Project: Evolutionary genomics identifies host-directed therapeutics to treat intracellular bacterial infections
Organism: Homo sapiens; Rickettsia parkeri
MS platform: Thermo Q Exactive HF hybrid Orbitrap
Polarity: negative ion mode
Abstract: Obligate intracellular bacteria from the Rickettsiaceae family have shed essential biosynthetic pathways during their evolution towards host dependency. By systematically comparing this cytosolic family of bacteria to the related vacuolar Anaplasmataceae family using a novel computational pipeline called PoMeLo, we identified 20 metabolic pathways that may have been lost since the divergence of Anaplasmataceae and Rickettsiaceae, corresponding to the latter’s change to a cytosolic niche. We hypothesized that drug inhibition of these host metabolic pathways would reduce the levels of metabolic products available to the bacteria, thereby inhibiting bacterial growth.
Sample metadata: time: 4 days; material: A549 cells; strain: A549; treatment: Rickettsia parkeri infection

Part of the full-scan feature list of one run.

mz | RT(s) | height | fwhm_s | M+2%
671.559 | 422 | 2.3e5 | 4 | -
641.549 | 422 | 2.2e5 | 4 | -
1458.128 | 422 | 8.2e5 | 4 | 45
791.557 | 422 | 3.6e5 | 4 | -
1557.238 | 422 | 2.3e5 | 4 | -
1526.151 | 422 | 2.2e5 | 3 | -
758.572 | 423 | 1.3e6 | 7 | -
508.350 | 423 | 2.1e5 | 12 | -
662.502 | 423 | 2.2e5 | 4 | -
1541.237 | 424 | 1.4e6 | 4 | 53
1060.838 | 424 | 3.0e5 | 6 | -
659.527 | 424 | 1.5e6 | 5 | -
766.577 | 424 | 1.5e6 | 6 | -
645.511 | 424 | 9.3e5 | 5 | 13
886.701 | 424 | 3.4e5 | 6 | -
913.613 | 424 | 3.1e5 | 4 | -
847.648 | 424 | 2.6e5 | 6 | -
804.592 | 425 | 1.2e6 | 5 | 14
1055.734 | 425 | 5.4e5 | 5 | 31
642.512 | 425 | 3.5e5 | 4 | -
702.605 | 425 | 3.0e5 | 5 | -
764.398 | 425 | 3.0e5 | 4 | -
713.537 | 425 | 2.8e5 | 4 | -
875.707 | 425 | 2.0e5 | 5 | -
799.598 | 425 | 1.9e5 | 6 | -
856.686 | 426 | 4.2e5 | 5 | -
727.553 | 426 | 3.8e5 | 5 | -
1030.742 | 426 | 2.5e5 | 5 | -
704.558 | 426 | 9.9e5 | 10 | 14
678.540 | 426 | 5.8e5 | 6 | -
661.529 | 426 | 2.8e5 | 5 | -
672.530 | 426 | 2.1e5 | 7 | -
797.651 | 427 | 1.7e6 | 6 | -
301.788 | 427 | 4.9e5 | 4 | -
939.681 | 427 | 8.9e5 | 8 | -
690.605 | 427 | 2.5e5 | 5 | -
676.590 | 427 | 2.0e5 | 6 | -
677.537 | 427 | 1.3e6 | 6 | -
663.522 | 427 | 8.6e5 | 6 | -
671.527 | 427 | 4.6e5 | 6 | -
661.598 | 428 | 3.6e5 | 4 | -
1568.255 | 428 | 3.6e5 | 4 | -
824.421 | 428 | 2.5e5 | 5 | -
702.382 | 428 | 1.2e6 | 4 | -
828.662 | 428 | 9.7e5 | 4 | 15
953.696 | 428 | 8.5e5 | 8 | -
685.542 | 428 | 6.5e5 | 6 | -
771.633 | 428 | 6.0e5 | 5 | 27
706.601 | 428 | 4.8e5 | 5 | 25
660.594 | 428 | 4.7e5 | 5 | -
634.579 | 428 | 4.0e5 | 5 | -
687.543 | 428 | 3.8e5 | 6 | -
680.585 | 428 | 3.4e5 | 5 | -
529.245 | 428 | 3.3e5 | 3 | -
529.695 | 428 | 2.6e5 | 4 | -
731.580 | 429 | 1.6e6 | 7 | 10
720.617 | 429 | 8.2e5 | 5 | 14
694.602 | 429 | 5.8e5 | 4 | -
784.587 | 429 | 4.4e5 | 13 | -
854.432 | 429 | 4.0e5 | 4 | -
840.415 | 429 | 3.4e5 | 4 | -
449.436 | 429 | 3.2e5 | 5 | -
838.435 | 429 | 2.8e5 | 4 | -
848.644 | 429 | 8.9e5 | 4 | 23
927.680 | 429 | 3.6e5 | 4 | -
1567.251 | 429 | 3.4e5 | 6 | -
786.502 | 429 | 1.9e5 | 16 | -
532.472 | 430 | 8.4e5 | 5 | -
887.695 | 430 | 3.9e5 | 3 | -
1081.749 | 430 | 2.5e5 | 3 | -
565.440 | 430 | 2.3e5 | 4 | -
774.588 | 430 | 2.0e5 | 4 | -
762.403 | 430 | 1.1e6 | 5 | -
776.419 | 430 | 9.6e5 | 5 | 11
913.666 | 430 | 3.6e5 | 6 | -
670.556 | 430 | 3.4e5 | 4 | -
529.239 | 430 | 3.2e5 | 4 | -
759.404 | 430 | 2.5e5 | 4 | -
841.416 | 430 | 2.2e5 | 5 | -
748.572 | 430 | 2.1e5 | 4 | -
706.357 | 430 | 2.0e5 | 4 | -
716.559 | 430 | 1.8e5 | 8 | -
697.575 | 431 | 9.7e5 | 4 | 13
779.394 | 431 | 3.8e5 | 4 | -
857.405 | 431 | 3.0e5 | 3 | -
785.592 | 431 | 2.9e5 | 8 | -
744.621 | 431 | 2.8e5 | 6 | -
679.509 | 431 | 2.3e5 | 3 | -
898.657 | 431 | 7.0e5 | 7 | -
626.549 | 431 | 4.5e5 | 22 | -
301.794 | 431 | 4.1e5 | 5 | -
897.709 | 431 | 1.7e6 | 6 | 21
1554.230 | 431 | 2.2e5 | 5 | 83
883.698 | 432 | 1.0e6 | 6 | -
743.616 | 432 | 5.3e5 | 4 | -
886.696 | 432 | 5.2e5 | 4 | -
882.660 | 432 | 4.1e5 | 6 | -
634.409 | 432 | 3.0e5 | 5 | -
740.643 | 432 | 2.8e5 | 5 | -
1581.248 | 432 | 2.1e5 | 5 | -
938.657 | 432 | 2.1e5 | 5 | -
877.628 | 432 | 2.0e5 | 7 | -
957.664 | 432 | 1.9e5 | 7 | -
613.505 | 433 | 2.9e5 | 5 | -
868.644 | 433 | 2.5e5 | 6 | -
627.522 | 433 | 7.1e5 | 5 | -
769.626 | 433 | 6.1e5 | 6 | -
1580.244 | 433 | 2.1e5 | 7 | -
834.625 | 434 | 1.4e6 | 7 | 44
899.660 | 434 | 4.4e5 | 8 | -
942.642 | 434 | 2.4e5 | 7 | -
841.654 | 434 | 2.4e5 | 4 | -
603.477 | 434 | 2.1e5 | 5 | -
883.656 | 434 | 3.3e5 | 7 | -
956.661 | 434 | 2.6e5 | 8 | -
766.577 | 434 | 5.8e5 | 6 | -
941.680 | 434 | 2.0e5 | 8 | -
832.646 | 435 | 2.4e5 | 12 | -
796.588 | 436 | 1.1e6 | 6 | -
792.593 | 436 | 2.2e5 | 4 | -
875.691 | 436 | 6.0e5 | 3 | -
1180.795 | 436 | 2.4e5 | 5 | -
637.527 | 437 | 7.0e5 | 6 | -
910.699 | 437 | 5.4e5 | 9 | -
697.544 | 437 | 3.0e5 | 6 | -
810.603 | 437 | 2.3e5 | 19 | -
894.621 | 437 | 2.1e5 | 9 | -
929.660 | 437 | 2.2e5 | 4 | -
679.509 | 438 | 1.3e6 | 4 | 45
696.572 | 438 | 9.8e5 | 5 | -
914.679 | 438 | 5.3e5 | 7 | -
693.580 | 438 | 4.7e5 | 4 | -
968.656 | 438 | 3.2e5 | 13 | -
903.642 | 438 | 3.1e5 | 5 | -
976.704 | 438 | 2.6e5 | 6 | -
1008.688 | 438 | 2.2e5 | 5 | -
908.692 | 438 | 1.9e5 | 4 | -
966.688 | 438 | 8.0e5 | 4 | -
863.644 | 438 | 6.8e5 | 10 | -
952.668 | 438 | 4.2e5 | 4 | -
748.368 | 438 | 3.1e5 | 6 | -
690.605 | 438 | 1.9e5 | 6 | -
676.590 | 438 | 1.8e5 | 4 | -
610.579 | 439 | 8.3e5 | 5 | -
596.564 | 439 | 5.5e5 | 4 | -
982.673 | 439 | 2.9e5 | 9 | -
732.545 | 439 | 2.1e5 | 4 | -
720.617 | 439 | 7.5e5 | 5 | 17
670.556 | 439 | 6.6e5 | 5 | 33
706.598 | 439 | 4.8e5 | 5 | -
301.792 | 439 | 4.8e5 | 4 | -
598.517 | 439 | 3.2e5 | 17 | -
660.595 | 439 | 4.8e5 | 6 | -
805.594 | 439 | 4.3e5 | 4 | -
634.579 | 439 | 4.2e5 | 4 | -
911.702 | 439 | 3.1e5 | 8 | -
312.172 | 439 | 2.9e5 | 8 | -
658.512 | 439 | 2.7e5 | 7 | -
714.609 | 439 | 2.3e5 | 4 | -
849.662 | 439 | 1.9e5 | 4 | -
297.153 | 440 | 4.8e5 | 8 | -
955.712 | 440 | 4.5e5 | 6 | -
613.553 | 440 | 4.4e5 | 5 | -
799.667 | 440 | 4.3e5 | 5 | -
867.669 | 440 | 4.2e5 | 5 | -
896.680 | 440 | 3.9e5 | 7 | -
611.582 | 440 | 3.8e5 | 5 | -
715.553 | 440 | 2.9e5 | 7 | -
326.188 | 440 | 2.9e5 | 6 | -
760.515 | 440 | 2.2e5 | 6 | -
712.557 | 440 | 1.9e5 | 8 | -
655.510 | 440 | 1.7e6 | 6 | -
527.447 | 440 | 1.2e6 | 5 | -
936.675 | 440 | 6.5e5 | 6 | -
269.249 | 440 | 3.0e5 | 8 | -
850.670 | 440 | 2.3e5 | 7 | -
593.566 | 440 | 2.3e5 | 8 | -
723.561 | 440 | 1.9e5 | 4 | -
685.542 | 441 | 9.0e5 | 4 | -
695.597 | 441 | 7.6e5 | 5 | -
804.592 | 441 | 7.4e5 | 5 | -
367.244 | 441 | 4.1e5 | 7 | -
981.718 | 441 | 3.9e5 | 10 | -
331.267 | 441 | 3.5e5 | 9 | -
846.372 | 441 | 3.5e5 | 4 | -
892.700 | 441 | 3.2e5 | 5 | -
922.661 | 441 | 3.2e5 | 6 | -
893.690 | 441 | 2.9e5 | 4 | -
942.698 | 441 | 2.6e5 | 6 | -
699.498 | 441 | 2.6e5 | 3 | -
915.683 | 441 | 2.1e5 | 8 | -
340.203 | 441 | 1.9e5 | 8 | -
265.148 | 441 | 1.3e6 | 9 | -
742.334 | 441 | 1.3e6 | 5 | 49
749.363 | 441 | 1.2e6 | 3 | -
661.591 | 441 | 7.8e5 | 5 | -
950.692 | 441 | 7.7e5 | 5 | -
844.608 | 441 | 6.2e5 | 16 | -
1007.735 | 441 | 6.1e5 | 4 | -
694.601 | 441 | 6.1e5 | 4 | -
